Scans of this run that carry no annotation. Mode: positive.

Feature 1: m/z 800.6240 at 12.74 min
# MZ	Height
74.097	1.00
217.011	0.22
57.070	0.13
217.036	0.09
303.319	0.06
775.714	0.05
249.752	0.04

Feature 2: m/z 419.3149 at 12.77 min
# MZ	Height
149.023	1.00
71.086	0.90
57.071	0.51
85.102	0.45

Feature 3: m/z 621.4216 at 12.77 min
# MZ	Height
74.097	1.00
183.162	0.50
185.159	0.16
147.186	0.09
222.903	0.05
180.214	0.04

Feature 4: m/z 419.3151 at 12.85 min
# MZ	Height
149.023	1.00
71.086	0.80
85.102	0.43
57.071	0.42
217.766	0.06
303.326	0.05

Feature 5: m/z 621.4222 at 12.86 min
# MZ	Height
74.097	1.00
183.162	0.52
185.159	0.15
147.186	0.09
189.174	0.06
316.979	0.06
87.865	0.06
114.997	0.05

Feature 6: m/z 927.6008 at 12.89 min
# MZ	Height
927.600	1.00
659.362	0.26
671.350	0.17
765.543	0.10
405.137	0.08
302.942	0.06
673.373	0.06
821.979	0.06
875.018	0.05
293.837	0.05

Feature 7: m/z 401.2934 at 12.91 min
# MZ	Height
74.097	1.00
218.193	0.12
183.163	0.11
303.323	0.04

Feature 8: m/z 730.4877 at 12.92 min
# MZ	Height
74.097	1.00
183.162	0.70
303.331	0.16
185.159	0.10
147.185	0.09
292.228	0.07
160.036	0.06
379.899	0.06

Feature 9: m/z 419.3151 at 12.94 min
# MZ	Height
149.023	1.00
71.086	0.93
57.071	0.46
85.102	0.41
217.040	0.16
217.015	0.07
303.321	0.07

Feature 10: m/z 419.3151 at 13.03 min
# MZ	Height
149.023	1.00
71.086	0.98
57.071	0.51
85.101	0.44
303.325	0.06

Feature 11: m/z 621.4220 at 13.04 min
# MZ	Height
74.097	1.00
183.162	0.54
216.785	0.37
147.186	0.15
185.159	0.11
303.334	0.09
441.427	0.06
88.929	0.05
297.807	0.05
526.468	0.04

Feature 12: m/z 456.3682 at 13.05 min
# MZ	Height
171.014	1.00
197.066	0.44
153.003	0.25
155.019	0.16
179.055	0.08
137.008	0.07

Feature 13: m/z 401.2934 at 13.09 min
# MZ	Height
74.097	1.00
218.226	0.13
183.162	0.10
147.185	0.04
303.326	0.04

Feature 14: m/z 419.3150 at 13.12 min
# MZ	Height
149.023	1.00
71.086	0.96
57.071	0.49
85.102	0.43
303.314	0.05
215.008	0.04

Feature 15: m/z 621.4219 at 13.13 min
# MZ	Height
74.097	1.00
183.162	0.50
216.778	0.24
185.159	0.17
147.186	0.12
303.338	0.11
354.199	0.06
497.942	0.05
81.983	0.05
195.948	0.05

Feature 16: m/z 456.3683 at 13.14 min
# MZ	Height
171.014	1.00
197.066	0.37
155.019	0.27
153.003	0.15
230.161	0.06
93.042	0.06
188.091	0.05

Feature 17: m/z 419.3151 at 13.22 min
# MZ	Height
149.023	1.00
71.086	0.94
85.102	0.50
57.070	0.49
303.347	0.05
245.197	0.05
313.193	0.05
302.375	0.04
94.072	0.04
303.315	0.04

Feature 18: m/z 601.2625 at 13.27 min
# MZ	Height
601.263	1.00
270.984	0.16
345.022	0.11
109.101	0.05
547.597	0.05
411.781	0.04
83.944	0.04

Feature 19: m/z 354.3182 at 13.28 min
# MZ	Height
61.011	1.00
95.016	0.89
117.073	0.65
79.021	0.58
93.037	0.57
75.027	0.56
131.089	0.54
77.006	0.43
313.292	0.18
71.086	0.17

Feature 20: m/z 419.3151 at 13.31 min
# MZ	Height
149.023	1.00
71.086	0.94
57.071	0.54
85.102	0.40
217.160	0.25
303.338	0.07
104.892	0.04

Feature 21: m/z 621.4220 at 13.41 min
# MZ	Height
74.097	1.00
183.162	0.50
185.159	0.10
147.186	0.09
341.065	0.06
83.891	0.05

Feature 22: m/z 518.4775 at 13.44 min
# MZ	Height
74.097	1.00
229.001	0.15
230.001	0.10
57.071	0.10
136.097	0.06
121.897	0.05

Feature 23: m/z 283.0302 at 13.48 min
# MZ	Height
268.978	1.00
217.076	0.22
266.998	0.17
69.070	0.09
95.086	0.05
62.911	0.04

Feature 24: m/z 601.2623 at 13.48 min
# MZ	Height
601.263	1.00
270.987	0.16
217.844	0.12
217.818	0.12
303.303	0.07
244.122	0.06
519.021	0.06
518.379	0.06
226.837	0.06
99.042	0.06

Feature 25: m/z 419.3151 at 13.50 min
# MZ	Height
149.023	1.00
71.086	0.95
57.070	0.57
85.102	0.50
303.324	0.12
174.211	0.04
122.060	0.04

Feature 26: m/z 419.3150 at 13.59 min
# MZ	Height
149.023	1.00
71.086	0.89
85.102	0.49
57.071	0.41
303.320	0.06

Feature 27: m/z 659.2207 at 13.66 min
# MZ	Height
601.262	1.00
303.345	0.13
303.307	0.12
270.985	0.11
280.937	0.07
522.880	0.06
512.391	0.06
494.953	0.06
273.838	0.06
80.098	0.05

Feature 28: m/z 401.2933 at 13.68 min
# MZ	Height
74.097	1.00
183.162	0.15
303.324	0.10
184.866	0.04

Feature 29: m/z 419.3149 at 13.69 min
# MZ	Height
149.023	1.00
71.086	0.97
85.102	0.50
57.071	0.50
303.315	0.05
67.892	0.04

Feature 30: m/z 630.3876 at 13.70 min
# MZ	Height
74.097	1.00
57.071	0.12
216.802	0.11
216.829	0.11
303.335	0.05

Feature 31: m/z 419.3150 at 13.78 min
# MZ	Height
149.023	1.00
71.086	0.98
57.070	0.53
85.102	0.50
160.064	0.05
129.167	0.04

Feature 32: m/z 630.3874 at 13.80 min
# MZ	Height
74.097	1.00
216.827	0.12
57.071	0.10
216.800	0.08
303.317	0.04

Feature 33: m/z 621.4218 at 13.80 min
# MZ	Height
74.097	1.00
183.162	0.53
185.159	0.13
147.185	0.09
308.716	0.06
453.155	0.05
73.978	0.05

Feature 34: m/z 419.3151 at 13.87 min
# MZ	Height
149.023	1.00
71.086	0.91
57.070	0.50
85.102	0.46
220.030	0.14

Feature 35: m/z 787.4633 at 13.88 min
# MZ	Height
561.448	1.00
323.218	0.12
303.320	0.07
117.937	0.07
210.035	0.06
156.923	0.06
74.097	0.06
160.190	0.05

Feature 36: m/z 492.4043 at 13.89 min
# MZ	Height
74.097	1.00
303.323	0.17
57.071	0.08
59.957	0.07

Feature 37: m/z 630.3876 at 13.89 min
# MZ	Height
74.097	1.00
216.819	0.35
57.070	0.11
303.320	0.09
66.887	0.04
200.163	0.04

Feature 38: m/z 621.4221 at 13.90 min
# MZ	Height
74.097	1.00
183.162	0.55
185.159	0.16
147.186	0.10
108.027	0.04

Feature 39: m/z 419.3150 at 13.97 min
# MZ	Height
149.023	1.00
71.086	0.98
57.071	0.55
85.102	0.45
218.256	0.18

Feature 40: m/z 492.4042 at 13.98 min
# MZ	Height
74.097	1.00
57.070	0.14
303.321	0.13
258.215	0.06
352.683	0.06
159.808	0.06
112.895	0.05

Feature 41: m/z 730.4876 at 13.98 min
# MZ	Height
74.097	1.00
183.162	0.86
216.881	0.37
185.159	0.14
303.325	0.12
147.185	0.11
401.298	0.06
244.835	0.06
488.730	0.06
522.064	0.06

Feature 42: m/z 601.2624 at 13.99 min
# MZ	Height
601.261	1.00
219.041	0.16
270.986	0.15
352.164	0.05
297.933	0.05
229.834	0.04
60.982	0.04

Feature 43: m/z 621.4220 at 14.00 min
# MZ	Height
74.097	1.00
183.163	0.47
147.186	0.12
185.159	0.09
612.276	0.04
550.888	0.04

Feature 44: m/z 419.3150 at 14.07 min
# MZ	Height
71.086	1.00
149.023	0.82
57.071	0.49
85.102	0.42
218.242	0.06
303.324	0.05
218.267	0.05

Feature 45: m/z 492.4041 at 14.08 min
# MZ	Height
74.097	1.00
219.041	0.11
57.070	0.11

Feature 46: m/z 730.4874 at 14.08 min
# MZ	Height
74.097	1.00
183.162	0.94
216.883	0.35
185.159	0.18
147.186	0.14
292.227	0.09
303.313	0.08
211.162	0.08
303.344	0.07
164.036	0.07

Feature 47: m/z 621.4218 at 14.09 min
# MZ	Height
74.097	1.00
183.162	0.49
185.159	0.16
147.185	0.09
186.893	0.04

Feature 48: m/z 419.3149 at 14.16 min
# MZ	Height
71.086	1.00
149.023	0.94
85.102	0.46
57.071	0.44

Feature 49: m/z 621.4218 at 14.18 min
# MZ	Height
74.097	1.00
183.162	0.50
185.159	0.14
147.185	0.11

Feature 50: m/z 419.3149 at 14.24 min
# MZ	Height
149.023	1.00
71.086	0.95
85.102	0.48
57.070	0.48

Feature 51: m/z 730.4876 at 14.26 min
# MZ	Height
74.097	1.00
183.162	0.91
185.159	0.19
303.326	0.15
147.186	0.13
292.227	0.06
431.699	0.05
81.017	0.05

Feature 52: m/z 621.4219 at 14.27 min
# MZ	Height
74.097	1.00
183.162	0.63
147.186	0.13
185.159	0.11
614.166	0.04

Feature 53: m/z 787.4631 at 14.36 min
# MZ	Height
561.449	1.00
323.219	0.15
218.234	0.14
74.097	0.12
353.266	0.11
218.259	0.09
313.274	0.07
303.315	0.06
344.244	0.05
190.011	0.04

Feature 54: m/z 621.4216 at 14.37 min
# MZ	Height
74.097	1.00
183.162	0.57
185.160	0.12
147.186	0.09
303.324	0.09

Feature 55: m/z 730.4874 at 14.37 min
# MZ	Height
74.097	1.00
183.162	0.84
185.159	0.15
147.185	0.12
313.271	0.08
57.070	0.07
312.261	0.06
314.275	0.05
550.491	0.05
311.258	0.05

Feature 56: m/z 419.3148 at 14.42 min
# MZ	Height
149.023	1.00
71.086	0.64
85.102	0.36
57.071	0.31

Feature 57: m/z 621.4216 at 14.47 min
# MZ	Height
74.097	1.00
183.163	0.48
185.159	0.10
220.010	0.07
147.185	0.06
115.923	0.04

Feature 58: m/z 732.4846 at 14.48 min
# MZ	Height
74.097	1.00
183.162	0.78
185.159	0.43
147.185	0.14
105.879	0.06
618.926	0.06
669.969	0.06
420.931	0.06
488.212	0.06
481.803	0.06

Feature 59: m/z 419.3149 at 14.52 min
# MZ	Height
149.023	1.00
71.086	0.51
57.071	0.27
85.102	0.23

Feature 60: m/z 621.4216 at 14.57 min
# MZ	Height
74.097	1.00
183.162	0.52
147.186	0.11
185.159	0.10
220.006	0.09
220.029	0.05

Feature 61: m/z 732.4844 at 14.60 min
# MZ	Height
74.097	1.00
183.162	0.57
185.159	0.32
147.186	0.08
434.485	0.07
619.281	0.06
309.996	0.06
82.998	0.06

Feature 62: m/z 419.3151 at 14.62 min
# MZ	Height
149.023	1.00
71.086	0.58
57.071	0.30
85.102	0.29

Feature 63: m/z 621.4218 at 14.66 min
# MZ	Height
74.097	1.00
183.162	0.52
185.159	0.14
147.185	0.09
222.923	0.05

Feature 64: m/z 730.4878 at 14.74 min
# MZ	Height
74.097	1.00
183.162	0.96
185.160	0.18
147.186	0.09
303.339	0.08
354.862	0.05
272.125	0.05
132.850	0.04

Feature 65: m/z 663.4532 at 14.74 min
# MZ	Height
495.265	1.00
439.203	0.64
383.140	0.62
327.077	0.44
551.328	0.38
216.981	0.30
57.071	0.24
607.390	0.09
303.330	0.08
310.769	0.05

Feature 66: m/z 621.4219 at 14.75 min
# MZ	Height
74.097	1.00
183.162	0.61
185.159	0.15
147.185	0.10

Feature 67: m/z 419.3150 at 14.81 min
# MZ	Height
149.023	1.00
71.086	0.91
57.071	0.45
85.102	0.38
303.331	0.12

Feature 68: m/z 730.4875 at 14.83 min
# MZ	Height
74.097	1.00
183.162	0.86
147.186	0.17
185.160	0.12
303.323	0.12
292.226	0.06

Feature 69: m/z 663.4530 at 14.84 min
# MZ	Height
495.265	1.00
439.203	0.66
383.140	0.51
551.328	0.39
327.078	0.36
57.071	0.20
607.390	0.09

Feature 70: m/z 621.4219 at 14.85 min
# MZ	Height
74.097	1.00
183.162	0.50
185.159	0.11
147.186	0.09

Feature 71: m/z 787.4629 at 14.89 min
# MZ	Height
561.448	1.00
217.014	0.31
323.218	0.18
74.097	0.09
353.264	0.09
303.330	0.08
683.744	0.05
181.225	0.05
549.229	0.05
554.091	0.05

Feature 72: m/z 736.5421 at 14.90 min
# MZ	Height
74.097	1.00
57.070	0.12
495.266	0.11
439.204	0.08
551.330	0.06
383.139	0.05

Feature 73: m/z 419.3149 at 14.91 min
# MZ	Height
149.023	1.00
71.086	0.88
57.070	0.41
85.102	0.39
303.336	0.11

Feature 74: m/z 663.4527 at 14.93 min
# MZ	Height
495.265	1.00
439.202	0.63
383.140	0.51
327.077	0.42
551.328	0.35
57.070	0.23
607.388	0.07

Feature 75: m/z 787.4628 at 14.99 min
# MZ	Height
561.448	1.00
217.012	0.26
323.219	0.16
74.097	0.07
303.335	0.06
183.162	0.04
262.952	0.04
313.271	0.04

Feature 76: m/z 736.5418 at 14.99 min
# MZ	Height
74.097	1.00
495.266	0.11
57.070	0.11
439.203	0.06
551.329	0.05
383.141	0.04

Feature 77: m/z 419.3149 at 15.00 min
# MZ	Height
149.023	1.00
71.086	0.95
57.070	0.54
85.102	0.48
303.334	0.11

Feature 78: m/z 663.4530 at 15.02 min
# MZ	Height
495.265	1.00
439.203	0.70
383.140	0.52
327.078	0.44
551.327	0.35
57.070	0.23
607.389	0.07
251.047	0.04

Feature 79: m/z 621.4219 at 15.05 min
# MZ	Height
74.097	1.00
183.162	0.66
185.159	0.14
147.185	0.13
303.311	0.10
490.429	0.05

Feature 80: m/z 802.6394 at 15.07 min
# MZ	Height
74.097	1.00
57.070	0.14
216.881	0.10
216.908	0.07
303.340	0.04

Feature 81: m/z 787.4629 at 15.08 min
# MZ	Height
561.448	1.00
323.219	0.15
74.097	0.10
353.266	0.06
549.230	0.05

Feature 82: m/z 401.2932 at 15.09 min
# MZ	Height
74.097	1.00
217.018	0.16
183.162	0.14
216.992	0.06
303.340	0.05

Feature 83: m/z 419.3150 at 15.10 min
# MZ	Height
149.023	1.00
71.086	0.94
57.070	0.46
85.101	0.43

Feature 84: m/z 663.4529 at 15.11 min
# MZ	Height
495.266	1.00
439.203	0.64
383.140	0.47
327.077	0.41
551.328	0.35
57.071	0.25
607.387	0.09
55.028	0.04

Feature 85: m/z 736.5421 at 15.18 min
# MZ	Height
74.097	1.00
217.004	0.20
57.071	0.10
495.263	0.10
551.330	0.06
439.203	0.06
303.341	0.04

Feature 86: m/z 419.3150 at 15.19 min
# MZ	Height
149.023	1.00
71.086	0.91
85.102	0.45
57.071	0.34
223.782	0.08
355.415	0.05
80.990	0.04
203.906	0.04

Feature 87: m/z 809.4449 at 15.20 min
# MZ	Height
809.444	1.00
583.252	0.50
553.205	0.38
329.027	0.29
270.986	0.23
271.166	0.07
288.998	0.06
303.320	0.05
301.214	0.05
95.086	0.05

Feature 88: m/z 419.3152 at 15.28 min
# MZ	Height
149.023	1.00
71.086	0.98
57.071	0.48
85.102	0.41
218.035	0.28
303.335	0.08
324.994	0.06
170.078	0.06

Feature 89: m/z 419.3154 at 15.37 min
# MZ	Height
71.086	1.00
149.023	0.92
57.071	0.42
85.102	0.37
221.750	0.07
303.304	0.06
308.847	0.06
243.124	0.06
105.898	0.06

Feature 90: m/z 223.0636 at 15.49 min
# MZ	Height
149.012	1.00
131.001	0.38
223.064	0.26
167.022	0.25
73.047	0.23
56.965	0.20
91.058	0.18
209.010	0.11
89.887	0.11

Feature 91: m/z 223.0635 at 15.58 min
# MZ	Height
149.012	1.00
131.002	0.34
167.023	0.32
223.065	0.27
56.966	0.24
91.058	0.22
73.047	0.18
165.948	0.14
209.011	0.13
147.193	0.12

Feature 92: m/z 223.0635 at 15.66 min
# MZ	Height
149.012	1.00
131.002	0.48
167.022	0.27
91.058	0.24
223.065	0.22
73.047	0.18
209.012	0.18
56.965	0.14
207.032	0.14

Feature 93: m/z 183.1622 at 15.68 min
# MZ	Height
74.097	1.00
155.974	0.21
113.964	0.16
177.956	0.09
57.070	0.09
131.974	0.08
132.959	0.07
102.948	0.06
72.938	0.06
151.977	0.05

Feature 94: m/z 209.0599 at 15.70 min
# MZ	Height
135.023	1.00
203.938	0.85
209.060	0.63
123.023	0.48
185.928	0.29
153.033	0.29
173.039	0.27
161.038	0.14
133.007	0.12
167.917	0.06

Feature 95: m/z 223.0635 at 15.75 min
# MZ	Height
149.012	1.00
131.002	0.46
56.965	0.28
91.058	0.26
167.023	0.24
223.064	0.19
73.048	0.17
209.012	0.15
165.150	0.11
82.954	0.10

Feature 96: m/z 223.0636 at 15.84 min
# MZ	Height
149.012	1.00
131.002	0.55
223.063	0.32
56.965	0.26
167.023	0.25
73.047	0.23
91.058	0.21
209.013	0.13
207.034	0.12
63.085	0.10

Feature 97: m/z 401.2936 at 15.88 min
# MZ	Height
74.097	1.00
218.214	0.17
218.187	0.13
303.319	0.07
183.163	0.06
233.988	0.06
228.986	0.05

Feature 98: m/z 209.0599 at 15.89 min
# MZ	Height
135.023	1.00
209.060	0.76
203.938	0.63
123.023	0.52
153.033	0.40
173.039	0.31
185.927	0.18
161.038	0.16
133.007	0.12
149.039	0.09

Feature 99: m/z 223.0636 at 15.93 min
# MZ	Height
149.012	1.00
223.065	0.35
167.022	0.30
131.002	0.29
91.058	0.21
56.965	0.20
73.047	0.16
209.011	0.14
207.031	0.12
184.970	0.09

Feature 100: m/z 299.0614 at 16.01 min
# MZ	Height
299.061	1.00
285.027	0.16
283.030	0.13
73.047	0.06
91.058	0.05
281.051	0.05

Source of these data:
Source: Synechococcus elongatus
Instrument: Q Exactive HF
Preparation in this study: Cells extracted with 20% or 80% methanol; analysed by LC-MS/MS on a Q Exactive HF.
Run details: extract: 20% methanol; strain: PCC 7942; genotype: cutA knockout
Data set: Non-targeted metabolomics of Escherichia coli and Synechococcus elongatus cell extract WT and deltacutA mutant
